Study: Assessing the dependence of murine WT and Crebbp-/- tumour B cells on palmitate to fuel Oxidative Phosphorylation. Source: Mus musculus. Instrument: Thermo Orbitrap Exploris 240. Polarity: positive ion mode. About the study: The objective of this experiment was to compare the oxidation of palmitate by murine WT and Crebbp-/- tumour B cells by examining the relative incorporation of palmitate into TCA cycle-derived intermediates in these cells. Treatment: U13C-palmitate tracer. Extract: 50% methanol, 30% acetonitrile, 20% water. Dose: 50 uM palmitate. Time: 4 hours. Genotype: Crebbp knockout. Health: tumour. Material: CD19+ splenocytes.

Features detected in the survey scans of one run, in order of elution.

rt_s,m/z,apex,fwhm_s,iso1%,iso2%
1149,461.139,8.9e4,12,-,-
1149,252.049,5.8e4,19,-,-
1150,445.165,1.0e6,19,16,9
1150,236.073,2.5e5,23,-,-
1150,212.105,8.2e4,29,-,-
1150,656.253,7.8e4,12,-,-
1150,212.108,7.0e4,18,-,-
1150,175.133,5.8e4,36,-,-
1150,461.130,5.3e4,14,-,-
1151,339.621,1.2e5,26,-,-
1152,353.207,2.9e5,20,17,-
1152,199.169,1.3e5,18,-,-
1152,300.290,8.4e4,21,-,-
1152,556.442,6.7e4,21,-,-
1152,284.197,6.5e4,18,-,-
1152,600.468,5.8e4,20,-,-
1152,259.191,5.6e4,20,-,-
1152,259.169,5.3e4,11,-,-
1152,339.264,5.2e4,14,-,-
1152,433.331,5.1e4,16,-,-
1153,329.005,7.8e5,16,9,31
1153,327.008,7.3e5,16,-,-
1153,406.222,2.7e5,18,20,-
1153,350.327,2.1e5,17,-,-
1153,370.234,2.0e5,22,-,-
1153,211.169,1.8e5,22,-,-
1153,220.133,1.8e5,19,-,-
1153,103.087,1.8e5,7,-,-
1153,241.216,1.8e5,17,-,-
1153,255.232,1.7e5,18,24,-
1153,331.202,1.6e5,23,24,-
1153,482.405,1.6e5,18,-,-
1153,298.274,1.5e5,17,-,-
1153,408.369,1.5e5,12,-,-
1153,275.175,1.4e5,16,-,-
1153,570.458,1.3e5,19,-,-
1153,314.269,1.1e5,15,-,-
1153,283.227,1.1e5,11,-,-
1153,423.249,1.0e5,18,-,-
1153,200.165,1.0e5,19,-,-
1153,234.185,9.3e4,17,-,-
1153,388.212,8.9e4,19,-,-
1153,540.447,8.7e4,18,-,-
1153,308.197,8.1e4,13,-,-
1153,222.149,7.7e4,19,-,-
1153,239.200,7.6e4,22,-,-
1153,226.180,7.6e4,22,-,-
1153,242.211,7.4e4,15,-,-
1153,420.332,7.1e4,17,-,-
1153,336.311,6.9e4,20,-,-
1153,482.363,6.6e4,14,-,-
1153,492.324,6.5e4,17,-,-
1153,421.233,6.4e4,19,-,-
1153,317.186,6.4e4,20,-,-
1153,272.222,6.3e4,19,-,-
1153,554.176,6.2e4,20,-,-
1153,251.000,6.2e4,13,-,-
1153,294.206,6.0e4,19,-,-
1153,155.107,5.6e4,21,-,-
1153,227.128,5.3e4,18,-,-
1153,258.243,5.3e4,16,-,-
1153,389.112,5.1e4,13,-,-
1153,365.207,5.8e5,22,19,-
1153,391.284,5.7e5,19,28,-
1153,336.326,3.4e5,16,30,-
1153,279.159,3.3e5,16,16,-
1153,371.316,2.8e5,20,25,-
1153,316.285,2.7e5,18,20,-
1153,394.353,2.7e5,17,26,-
1153,438.379,2.6e5,17,-,-
1153,372.347,2.3e5,15,-,-
1153,297.160,2.2e5,22,27,-
1153,269.248,2.1e5,15,24,-
1153,332.149,2.0e5,20,-,-
1153,328.202,1.8e5,18,-,-
1153,315.123,1.8e5,14,-,-
1153,360.181,1.8e5,10,-,-
1153,352.321,1.6e5,9,-,-
1153,316.188,1.6e5,14,-,-
1153,278.212,1.6e5,14,-,-
1153,149.060,1.5e5,16,-,-
1153,283.263,1.5e5,16,-,-
1153,354.337,1.4e5,9,-,-
1153,526.432,1.4e5,17,30,-
1153,313.191,1.3e5,14,-,-
1153,193.159,1.3e5,14,-,-
1153,284.295,1.3e5,15,-,-
1153,342.218,1.3e5,17,-,-
1153,496.421,1.2e5,18,-,-
1153,424.363,1.1e5,18,-,-
1153,614.484,1.1e5,14,-,-
1153,329.211,1.1e5,17,-,-
1153,388.342,1.1e5,11,-,-
1153,428.276,1.0e5,16,-,-
1153,280.263,1.0e5,16,-,-
1153,297.279,1.0e5,17,-,-
1153,330.218,9.9e4,7,-,-
1153,229.180,9.8e4,9,-,-
1153,286.238,9.8e4,11,-,-
1153,364.342,9.7e4,10,-,-
1153,468.390,9.0e4,9,-,-
1153,299.258,9.0e4,21,-,-
1153,253.216,8.8e4,15,-,-
1153,267.232,8.8e4,19,-,-
1153,311.258,8.7e4,15,-,-
1153,209.154,8.6e4,18,-,-
1153,304.248,8.1e4,15,-,-
1153,290.269,8.1e4,9,-,-
1153,265.216,7.4e4,8,-,-
1153,216.196,6.8e4,12,-,-
1153,282.279,6.4e4,20,-,-
1153,289.274,6.3e4,17,-,-
1153,161.096,6.2e4,17,-,-
1153,512.416,6.1e4,19,-,-
1153,325.310,5.8e4,21,-,-
1153,300.253,5.7e4,19,-,-
1153,658.511,5.6e4,8,-,-
1153,353.342,5.4e4,9,-,-
1153,314.305,5.2e4,16,-,-
1153,339.326,5.2e4,14,-,-
1154,172.133,2.9e5,21,-,-
1154,419.316,2.7e5,18,33,-
1154,208.170,2.4e5,17,-,-
1154,343.154,2.2e5,16,23,-
1154,163.075,2.0e5,17,-,-
1154,227.200,1.6e5,17,26,-
1154,380.337,1.3e5,9,-,-
1154,213.185,1.2e5,11,-,-
1154,452.395,1.2e5,21,28,-
1154,243.207,9.8e4,18,-,-
1154,286.201,9.1e4,21,-,-
1154,272.258,8.4e4,9,-,-
1154,306.300,8.3e4,16,-,-
1154,249.127,8.3e4,16,-,-
1154,663.454,8.2e4,13,-,-
1154,467.147,7.9e4,23,-,-
1154,330.264,7.8e4,16,-,-
1154,329.154,7.7e4,18,-,-
1154,370.332,5.8e4,15,-,-
1155,610.184,4.8e5,22,52,-
1155,312.326,1.9e5,19,21,-
1155,421.174,1.6e5,22,-,-
1155,256.059,1.5e5,29,-,-
1155,267.175,1.4e5,15,-,-
1155,226.159,1.4e5,15,-,-
1155,166.975,1.3e5,27,-,-
1155,236.201,1.3e5,19,-,-
1155,256.264,1.1e5,16,-,-
1155,288.253,8.7e4,19,-,-
1155,257.165,8.6e4,22,-,-
1155,225.185,7.4e4,20,-,-
1155,294.134,7.3e4,22,-,-
1155,249.185,7.1e4,18,-,-
1155,281.248,6.8e4,20,-,-
1155,177.055,6.0e4,20,-,-
1155,362.023,5.3e4,27,-,-
1156,425.363,3.5e5,17,29,-
1156,178.159,3.1e5,18,18,-
1156,220.170,2.0e5,17,-,-
1156,256.227,1.8e5,19,-,-
1156,149.023,1.4e5,18,-,-
1156,296.052,1.2e5,26,-,-
1156,227.212,1.1e5,15,-,-
1156,222.185,9.4e4,16,-,-
1156,230.118,8.7e4,12,-,-
1156,285.185,8.4e4,19,-,-
1156,311.295,7.8e4,21,-,-
1156,340.358,7.8e4,17,-,-
1156,286.274,7.6e4,17,-,-
1156,428.205,7.4e4,12,-,-
1156,269.190,7.1e4,19,-,-
1156,175.148,6.9e4,21,-,-
1156,490.426,6.0e4,15,-,-
1156,258.206,6.0e4,21,-,-
1156,439.382,5.7e4,18,-,-
1156,285.243,5.7e4,17,-,-
1156,277.155,5.5e4,16,-,-
1157,95.061,1.1e6,12,-,-
1157,684.203,4.6e5,15,58,41
1157,758.222,2.4e5,16,-,-
1157,250.178,2.1e5,17,-,-
1157,212.102,2.0e5,13,-,-
1157,243.149,1.7e5,19,-,-
1157,212.143,1.7e5,13,-,-
1157,212.033,1.6e5,29,-,-
1157,261.160,1.5e5,20,-,-
1157,214.180,1.5e5,20,-,-
1157,165.147,1.4e5,15,-,-
1157,198.128,1.4e5,12,-,-
1157,210.185,1.2e5,14,-,-
1157,447.346,1.2e5,16,-,-
1157,760.220,1.2e5,18,-,-
1157,280.170,1.1e5,14,-,-
1157,297.242,1.0e5,21,-,-
1157,283.169,9.6e4,11,-,-
1157,311.164,8.2e4,16,-,-
1157,251.201,8.1e4,16,-,-
1157,354.206,7.6e4,13,-,-
1157,413.266,7.5e4,21,-,-
1157,441.298,6.9e4,13,-,-
1157,223.169,6.7e4,20,-,-
1157,237.185,6.4e4,17,-,-
1157,426.189,6.1e4,16,-,-
1157,358.163,6.0e4,16,-,-
1157,483.409,6.0e4,19,-,-
1157,212.164,5.6e4,12,-,-
1158,680.481,2.2e5,14,41,-
1158,612.181,1.6e5,22,44,-
1158,335.158,9.2e4,30,-,-
1158,151.131,7.3e4,15,-,-
1158,647.459,6.7e4,13,-,-
1158,399.108,5.3e4,7,-,-
1161,193.095,1.5e5,55,-,-
1162,311.056,6.6e4,12,-,-
1162,545.999,6.2e4,22,-,-
1163,194.085,6.1e5,13,-,-
1163,759.223,1.6e5,18,-,-
1164,98.071,5.0e5,4,-,-
1164,85.076,4.7e5,5,-,-
1164,103.087,4.6e5,5,-,-
1164,832.241,1.5e5,19,84,57
1164,180.102,9.9e4,18,-,-
1164,761.220,7.1e4,17,-,-
1166,95.061,9.6e5,17,-,-
1166,274.274,1.9e5,12,15,-
1167,232.112,4.2e5,12,20,-
1168,258.097,7.2e4,130,-,-
1168,291.127,6.2e4,45,-,-
1170,246.243,6.6e4,10,-,-
1172,85.076,8.8e5,4,-,-
1172,103.087,5.5e5,4,-,-
1172,98.071,5.0e5,6,-,-
1172,101.071,1.6e5,6,-,-
1172,124.087,1.3e5,8,-,-
1172,122.071,7.8e4,8,-,-
1172,125.082,6.5e4,5,-,-
1177,369.348,9.1e4,21,26,-
1177,276.108,6.4e4,68,-,-
1177,400.888,5.5e4,36,-,-
1178,194.085,5.1e5,5,-,-
1180,103.087,3.8e5,4,-,-
1181,212.088,8.5e4,46,-,-
1184,85.076,1.1e6,4,-,-
1184,98.071,6.1e5,4,-,-
1184,144.077,5.6e4,16,-,-
1185,95.061,8.5e5,11,-,-
1185,194.085,4.8e5,7,-,-
1186,214.253,7.0e4,75,-,-
1191,172.072,1.2e5,9,-,-
1191,195.123,5.7e4,20,-,-
1192,98.071,4.5e5,7,-,-
1192,110.071,1.1e5,7,-,-
1192,126.103,8.0e4,22,-,-
1192,97.076,6.1e4,10,-,-
1193,103.087,6.2e5,6,-,-
1193,194.085,5.2e5,12,-,-
1193,119.082,3.6e5,7,-,-
1193,101.071,1.8e5,9,-,-
1193,124.087,1.4e5,4,-,-
1193,125.082,1.1e5,9,-,-
1193,76.039,6.2e4,15,-,-
1193,86.084,5.7e4,15,-,-
1197,195.123,6.3e4,5,-,-
1197,212.090,9.4e4,6,-,-
1199,103.087,5.3e5,4,-,-
1203,194.085,5.7e5,6,-,-
1203,212.099,2.3e5,4,-,-
1205,98.071,5.6e5,4,-,-
1205,124.087,2.4e5,4,-,-
1206,242.284,6.7e4,54,-,-
1208,195.123,7.4e4,12,-,-
1211,103.087,7.2e5,3,-,-
1211,98.071,6.9e5,4,-,-
1211,124.087,2.5e5,4,-,-
1211,101.071,2.4e5,4,-,-
1211,122.071,1.6e5,4,-,-
1211,97.076,7.9e4,5,-,-
1215,195.123,6.4e4,7,-,-
1216,194.085,5.3e5,4,-,-
1216,112.087,1.1e6,11,-,-
1216,172.072,1.3e5,18,-,-
1217,212.099,1.8e5,4,-,-
1219,98.071,8.2e5,4,-,-
1219,103.087,7.6e5,6,-,-
1219,124.087,3.6e5,4,-,-
1219,101.071,2.9e5,7,-,-
1219,110.071,2.1e5,8,-,-
1219,122.071,1.8e5,7,-,-
1219,125.082,1.2e5,7,-,-
1219,212.089,9.4e4,27,-,-
1219,87.055,9.3e4,8,-,-
1219,140.082,7.9e4,8,-,-
1219,97.076,7.5e4,8,-,-
1223,194.085,5.6e5,8,-,-
1226,103.087,6.5e5,4,-,-
1226,101.071,2.3e5,9,-,-
1227,112.087,9.5e5,12,-,-
1227,119.082,4.9e5,7,-,-
1227,122.071,1.4e5,5,-,-
1227,110.071,1.3e5,5,-,-
1227,125.082,9.2e4,17,-,-
1227,144.077,7.1e4,9,-,-
1227,115.087,6.6e4,8,-,-
1227,76.039,6.0e4,16,-,-
1230,98.071,6.7e5,4,-,-
1230,124.087,2.9e5,5,-,-
1230,97.076,7.1e4,11,-,-
1237,98.071,7.2e5,4,-,-
1237,124.087,5.0e5,4,-,-
1237,212.089,8.7e4,28,-,-
1238,138.111,5.4e4,69,-,-
1239,172.072,9.3e4,25,-,-
1240,103.087,6.1e5,6,-,-
1242,212.089,9.9e4,19,-,-
1244,151.123,2.0e5,102,-,-
1247,103.087,5.0e5,4,-,-
1248,95.061,5.4e5,10,-,-
1248,137.107,5.1e5,117,-,-
1251,195.123,7.6e4,44,-,-
1255,172.072,9.8e4,12,-,-
1255,100.074,5.9e4,29,-,-
1256,85.076,1.0e6,5,-,-
1259,103.087,8.4e5,4,-,-
1259,98.071,6.8e5,4,-,-
1259,124.087,3.1e5,5,-,-
1259,101.071,3.0e5,4,-,-
1259,122.071,1.5e5,4,-,-
1259,97.076,7.8e4,18,-,-
1262,219.174,2.5e5,27,15,-
1264,194.085,6.9e5,46,-,-
1264,124.087,2.6e5,5,-,-
1264,212.089,1.1e5,25,-,-
1266,98.071,5.0e5,6,-,-
1268,212.099,2.4e5,6,19,-
1269,103.087,9.3e5,4,4,-
1269,98.071,5.4e5,4,-,-
1269,119.082,4.4e5,9,-,-
1269,101.071,2.6e5,4,-,-
1269,110.071,1.6e5,8,-,-
1269,122.071,1.4e5,8,-,-
1269,125.082,1.1e5,11,-,-
1269,126.103,1.0e5,5,-,-
1269,86.084,1.0e5,8,-,-
1269,76.039,9.9e4,11,-,-
1269,140.082,7.6e4,4,-,-
1269,87.055,7.4e4,4,-,-
1269,115.087,7.2e4,11,-,-
1269,97.076,7.2e4,9,-,-
1269,195.123,6.9e4,13,-,-
1269,137.082,6.5e4,9,-,-
1269,84.056,6.2e4,9,-,-
1270,215.094,6.1e4,15,-,-
1271,298.347,8.8e4,25,-,-
1273,212.090,1.3e5,22,-,-
1273,100.074,6.9e4,17,-,-
1280,195.123,7.7e4,7,-,-
1281,194.085,8.1e5,7,-,-
1281,95.061,7.0e5,33,-,-
1282,212.089,1.1e5,41,-,-
1282,215.094,7.2e4,14,-,-
1284,85.076,9.6e5,4,-,-
1284,98.071,4.8e5,4,-,-
1284,103.087,3.6e5,4,-,-
1284,124.087,2.3e5,4,-,-
1288,95.061,7.5e5,8,-,-
1288,226.994,1.7e5,5,-,-
1291,85.076,2.6e5,4,-,-
1293,212.088,1.2e5,19,-,-
1297,172.072,8.1e4,11,-,-
1300,98.071,3.0e5,6,-,-
1300,124.087,1.6e5,6,-,-
1300,195.123,7.9e4,20,-,-
1302,85.076,7.9e5,6,-,-
1302,103.087,4.7e5,5,-,-
1303,195.123,5.3e4,4,-,-
1304,194.085,7.4e5,12,-,-
1308,85.076,1.0e6,4,-,-
1308,95.061,8.8e5,22,-,-
1308,194.085,7.6e5,8,-,-
1308,103.087,6.2e5,4,-,-
1308,101.071,1.9e5,4,-,-
1308,212.090,1.1e5,9,-,-
1308,195.123,6.9e4,5,-,-
1309,212.089,1.4e5,30,-,-
1311,212.099,2.8e5,5,20,-
1313,85.076,5.0e5,4,-,-
1313,103.087,3.9e5,4,-,-
1316,212.089,1.5e5,26,-,-
1319,95.061,8.6e5,7,-,-
1319,194.085,7.0e5,8,-,-
1319,85.076,3.2e5,4,-,-
1319,103.087,1.8e5,4,-,-
1323,98.071,3.0e5,6,-,-
1323,124.087,1.5e5,7,-,-
1325,194.085,6.9e5,6,-,-
1325,85.076,5.8e5,5,-,-
1325,103.087,3.5e5,5,-,-
1325,195.123,7.5e4,17,-,-
1326,186.124,3.8e5,111,-,-
1327,215.094,6.6e4,40,-,-
